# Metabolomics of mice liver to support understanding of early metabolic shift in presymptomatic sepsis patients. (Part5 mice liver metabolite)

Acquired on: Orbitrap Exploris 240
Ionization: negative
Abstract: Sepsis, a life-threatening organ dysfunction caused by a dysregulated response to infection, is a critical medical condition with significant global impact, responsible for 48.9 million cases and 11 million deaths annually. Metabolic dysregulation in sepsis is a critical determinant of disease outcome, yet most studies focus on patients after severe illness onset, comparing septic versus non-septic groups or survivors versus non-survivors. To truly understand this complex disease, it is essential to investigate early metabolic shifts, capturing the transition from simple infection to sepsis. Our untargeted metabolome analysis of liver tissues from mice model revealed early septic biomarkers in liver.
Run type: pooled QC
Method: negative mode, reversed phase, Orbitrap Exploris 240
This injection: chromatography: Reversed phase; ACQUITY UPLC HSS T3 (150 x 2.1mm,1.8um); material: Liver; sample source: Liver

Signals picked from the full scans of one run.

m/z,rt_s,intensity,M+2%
506.223,361,4.4e4,-
413.027,361,3.9e4,-
414.186,362,1.3e5,-
332.125,362,9.1e4,-
288.157,362,4.3e4,-
843.495,362,2.0e5,-
582.191,362,7.2e4,-
371.230,362,4.2e4,-
250.884,362,3.9e4,-
359.958,363,6.1e4,-
579.829,363,5.6e4,-
373.173,363,5.4e4,-
240.135,363,5.1e4,-
323.981,363,4.8e4,-
361.155,363,3.9e4,-
321.985,364,1.4e5,-
734.385,364,1.1e5,-
536.201,364,1.0e5,-
357.961,364,1.0e5,-
332.014,364,1.0e5,-
339.992,364,1.0e5,-
350.021,364,8.7e4,-
347.089,364,6.4e4,-
199.109,364,6.3e4,-
438.073,364,5.1e4,-
318.167,364,4.8e4,-
149.887,365,1.1e5,-
715.419,365,9.2e4,-
320.129,365,7.9e4,-
423.037,365,6.6e4,-
378.039,365,4.4e4,-
318.149,366,9.8e4,-
334.144,366,9.2e4,-
171.012,366,6.8e4,-
671.369,366,6.5e4,-
346.102,366,4.2e4,-
366.167,366,4.1e4,-
292.130,366,3.0e5,-
185.845,366,1.7e5,-
330.204,366,1.6e5,-
193.877,366,1.3e5,-
708.383,366,1.0e5,-
302.172,366,9.7e4,-
130.875,366,3.9e4,-
128.878,367,2.2e5,-
357.251,367,1.3e5,-
221.093,368,2.9e5,-
396.021,368,1.9e5,-
288.157,368,1.4e5,-
315.117,368,1.2e5,-
346.162,368,9.8e4,-
320.162,368,8.9e4,-
599.317,368,8.4e4,-
398.018,368,6.1e4,-
387.990,368,5.1e4,-
156.103,368,4.4e4,-
102.949,368,2.8e5,-
406.050,368,2.4e5,-
636.342,368,2.0e5,-
358.198,368,9.9e4,-
375.121,368,8.3e4,-
201.124,368,5.6e4,-
408.178,368,5.6e4,-
237.101,368,4.4e4,-
851.869,368,3.9e4,-
203.082,369,2.9e5,-
348.005,369,2.3e5,-
349.013,369,2.0e5,-
300.193,369,1.8e5,-
260.104,369,1.1e5,-
414.186,369,8.1e4,-
350.172,369,7.5e4,-
472.278,369,7.1e4,-
271.070,369,6.8e4,-
364.188,369,6.3e4,-
494.944,369,4.1e4,-
364.049,370,2.6e5,30
385.257,370,1.6e5,-
354.021,370,1.1e5,-
329.081,370,9.2e4,-
355.028,370,8.8e4,-
459.319,370,8.4e4,-
319.052,370,8.2e4,-
438.073,370,6.7e4,-
343.148,370,5.0e4,-
297.143,370,5.0e4,-
428.045,370,4.8e4,-
145.051,370,1.0e5,-
366.215,370,8.3e4,-
552.782,370,8.3e4,-
356.018,370,5.9e4,-
402.149,370,4.9e4,-
586.358,370,4.1e4,-
142.051,371,7.8e4,-
148.044,371,6.4e4,-
370.002,372,2.7e5,-
364.036,372,1.7e5,-
359.974,372,1.5e5,63
354.008,372,1.5e5,-
379.112,372,1.3e5,-
335.034,372,9.7e4,-
117.056,372,8.1e4,-
389.984,372,8.1e4,-
371.999,372,7.1e4,-
303.096,372,5.9e4,-
858.898,372,4.9e4,-
761.432,372,4.8e4,-
258.146,372,3.9e4,-
454.267,373,2.1e5,-
740.411,373,1.1e5,-
388.173,373,1.1e5,-
92.920,373,8.5e4,-
272.162,373,6.4e4,-
360.178,373,5.6e4,-
446.170,373,4.9e4,-
201.889,374,6.6e4,-
436.134,374,5.6e4,-
322.118,374,5.6e4,-
406.050,375,1.6e5,-
396.022,375,1.3e5,-
322.141,375,1.2e5,-
330.167,375,1.0e5,-
791.959,375,9.1e4,-
375.121,375,5.6e4,-
341.183,375,5.6e4,-
387.989,375,3.9e4,-
444.197,376,1.3e5,-
635.342,376,1.3e5,-
706.390,376,1.2e5,-
407.157,376,1.2e5,-
366.180,376,1.0e5,-
129.936,376,2.6e5,-
354.090,376,1.7e5,-
119.908,376,8.2e4,-
759.890,376,8.0e4,-
480.189,376,7.1e4,-
197.808,376,4.1e4,-
432.106,377,2.4e5,-
261.088,377,2.4e5,-
239.903,377,1.7e5,-
381.109,377,1.2e5,-
213.915,377,8.6e4,-
286.087,377,4.4e4,-
224.896,377,4.3e4,-
416.165,378,2.8e5,-
301.914,378,2.4e5,43
302.172,378,1.7e5,-
273.146,378,1.4e5,-
338.149,378,1.3e5,-
372.214,378,8.7e4,-
291.885,378,6.3e4,-
282.989,378,5.9e4,-
293.883,378,5.2e4,-
358.198,378,5.1e4,-
300.193,378,1.2e5,-
414.186,378,6.3e4,-
356.018,379,2.4e5,-
319.052,379,2.4e5,-
343.148,379,2.3e5,-
297.143,379,2.2e5,-
328.073,379,1.7e5,-
550.204,379,1.4e5,-
372.083,379,1.4e5,-
331.081,379,1.3e5,-
671.385,379,1.3e5,-
442.066,379,1.2e5,-
345.125,379,1.1e5,-
357.025,379,1.0e5,-
475.011,379,9.0e4,-
377.027,379,9.0e4,-
397.068,379,8.6e4,-
318.044,379,8.3e4,-
450.095,379,8.0e4,-
362.054,379,7.8e4,-
158.082,379,7.0e4,-
357.251,379,6.8e4,-
432.037,379,6.2e4,-
230.153,379,6.1e4,-
336.170,379,6.1e4,-
346.198,379,5.5e4,-
265.133,379,5.5e4,-
329.081,380,2.8e5,-
407.194,380,2.7e5,-
293.151,380,2.1e5,-
355.028,380,1.8e5,-
387.055,380,1.2e5,-
498.342,380,1.1e5,-
366.215,380,1.0e5,-
370.084,380,7.5e4,-
378.035,380,6.7e4,-
365.131,380,6.5e4,-
333.077,380,4.9e4,-
468.319,380,4.6e4,-
465.055,380,4.2e4,-
390.167,380,1.1e5,-
267.081,380,7.4e4,-
748.866,380,6.1e4,-
676.325,381,2.8e5,-
290.115,381,2.1e5,-
687.311,381,8.9e4,-
195.874,381,5.1e4,-
462.182,382,1.8e5,-
121.029,382,7.6e4,-
869.453,382,7.5e4,-
910.465,382,6.1e4,-
724.879,382,4.7e4,-
157.899,382,4.0e4,-
582.326,382,2.3e5,-
165.019,382,1.8e5,-
408.063,382,1.1e5,-
243.890,382,8.9e4,-
398.034,382,7.9e4,-
471.189,382,7.7e4,-
259.130,382,5.9e4,-
234.924,382,5.7e4,-
689.338,382,5.5e4,-
133.907,382,5.0e4,-
327.135,383,1.9e5,-
630.289,383,1.1e5,-
331.141,383,9.7e4,-
772.462,383,4.7e4,-
845.943,383,4.3e4,-
260.104,383,4.2e4,-
364.188,384,1.2e5,-
808.478,384,5.3e4,-
270.971,384,3.9e4,-
248.887,384,1.2e5,-
261.128,385,2.7e5,-
277.123,385,1.8e5,-
313.100,385,1.1e5,-
274.120,385,1.1e5,-
699.405,385,7.9e4,-
418.124,385,7.0e4,-
647.327,385,6.6e4,-
372.214,385,5.9e4,-
152.978,385,4.8e4,-
414.186,385,4.5e4,-
358.198,385,4.1e4,-
537.242,386,9.2e4,-
300.193,386,8.6e4,-
784.379,386,7.6e4,-
385.246,386,7.1e4,-
834.484,386,6.6e4,-
134.061,386,6.1e4,-
832.469,386,6.1e4,-
322.974,386,4.9e4,-
420.013,386,4.0e4,-
438.073,387,1.2e5,-
158.082,387,9.6e4,-
428.045,387,8.9e4,-
407.144,387,8.4e4,-
418.016,387,6.3e4,-
383.047,387,5.5e4,-
393.076,387,5.4e4,-
422.194,387,4.5e4,-
945.498,387,4.0e4,-
367.013,388,2.9e5,-
444.197,388,2.9e5,-
377.042,388,2.9e5,-
331.036,388,1.6e5,-
268.096,388,1.5e5,-
356.984,388,1.5e5,-
213.964,388,1.4e5,-
369.010,388,1.0e5,-
321.007,388,9.0e4,-
358.981,388,8.1e4,-
314.209,388,7.1e4,-
504.210,388,5.6e4,-
388.094,389,3.0e5,-
357.214,389,2.1e5,-
378.065,389,1.9e5,-
348.159,389,6.6e4,-
471.208,389,4.1e4,-
332.165,390,9.9e4,-
375.170,390,9.1e4,-
375.121,390,3.0e5,-
396.022,390,2.9e5,-
754.447,390,1.4e5,-
531.279,390,1.3e5,-
504.260,390,1.2e5,-
398.018,390,1.1e5,-
385.993,390,9.8e4,-
361.052,390,7.6e4,-
387.990,390,5.7e4,-
329.115,390,5.6e4,-
506.257,390,4.6e4,-
626.389,391,2.9e5,-
307.130,391,1.2e5,-
271.166,391,1.0e5,-
318.110,391,9.5e4,-
421.223,391,8.4e4,-
362.057,391,6.5e4,-
614.316,391,6.3e4,-
793.436,391,5.7e4,-
257.049,391,5.1e4,-
377.133,392,2.4e5,-
388.005,392,2.1e5,-
544.299,392,2.0e5,-
331.128,392,1.7e5,-
363.065,392,1.6e5,-
499.239,392,1.6e5,-
390.002,392,1.3e5,-
389.013,392,1.2e5,-
365.065,392,1.1e5,-
279.968,392,1.0e5,-
399.115,392,9.9e4,-
353.036,392,8.4e4,-
364.188,392,7.4e4,-
392.219,392,6.5e4,-
399.273,392,5.9e4,-
671.343,392,5.5e4,-
380.230,392,5.0e4,-
522.206,392,5.0e4,-
448.241,392,4.8e4,-
390.170,392,4.3e4,-
431.053,392,4.2e4,-
489.236,392,2.3e5,-
358.198,392,2.2e5,-
341.968,392,1.2e5,-
331.940,392,8.1e4,-
440.035,392,8.1e4,-
188.093,392,7.9e4,-
709.877,392,7.8e4,-
865.911,392,6.6e4,-
321.911,392,5.4e4,-
137.024,392,4.9e4,-
478.181,392,4.8e4,-
786.401,392,4.2e4,-
419.197,393,2.0e5,-
385.246,393,1.8e5,-
343.199,394,2.6e5,-
780.917,394,1.1e5,-
330.204,394,2.0e5,-
710.335,394,1.5e5,-
444.196,394,1.2e5,-
632.318,394,1.2e5,-
779.388,394,1.2e5,-
642.347,394,9.4e4,-
659.338,394,7.6e4,-
316.188,395,2.2e5,-
599.198,395,1.6e5,-
931.453,395,1.3e5,-
514.300,395,1.1e5,-
521.181,395,7.6e4,-
472.058,395,7.2e4,-
548.200,395,7.1e4,-
334.177,395,6.7e4,-
430.181,395,6.5e4,-
187.007,395,6.3e4,-
544.187,395,5.8e4,-
586.268,396,2.8e5,-
357.164,396,2.4e5,-
343.096,396,2.0e5,-
576.239,396,2.0e5,-
368.036,396,1.9e5,-
311.159,396,1.6e5,-
333.068,396,1.4e5,-
370.033,396,1.2e5,-
369.044,396,1.1e5,-
345.096,396,1.0e5,-
386.099,396,9.0e4,-
379.146,396,8.7e4,-
401.071,396,7.8e4,-
470.310,396,7.3e4,-
371.040,396,6.9e4,-
384.100,396,6.9e4,-
431.215,396,6.8e4,-
489.027,396,5.4e4,-
411.084,396,5.2e4,-
335.064,396,5.1e4,-
458.262,396,4.9e4,-
653.400,396,4.3e4,-
392.050,396,4.3e4,-
375.170,396,3.9e4,-
366.146,396,2.7e5,-
634.333,396,2.5e5,-
414.186,396,1.6e5,-
342.088,396,1.1e5,-
286.177,396,9.1e4,-
458.212,396,6.4e4,-
448.170,396,5.8e4,-
370.154,396,5.7e4,-
380.196,396,5.4e4,-
380.182,396,4.6e4,-
371.266,397,1.6e5,-
644.306,397,1.2e5,-
480.139,397,8.7e4,-
530.187,397,7.6e4,-
407.193,397,7.4e4,-
380.230,397,4.2e4,-
399.273,398,2.1e5,-
680.816,398,9.9e4,-
333.113,398,8.5e4,-
348.193,398,5.7e4,-
770.395,398,4.2e4,-
259.130,398,1.2e5,-
525.341,398,8.5e4,-
375.131,398,7.1e4,-
857.957,398,4.2e4,-
334.123,399,2.1e5,-
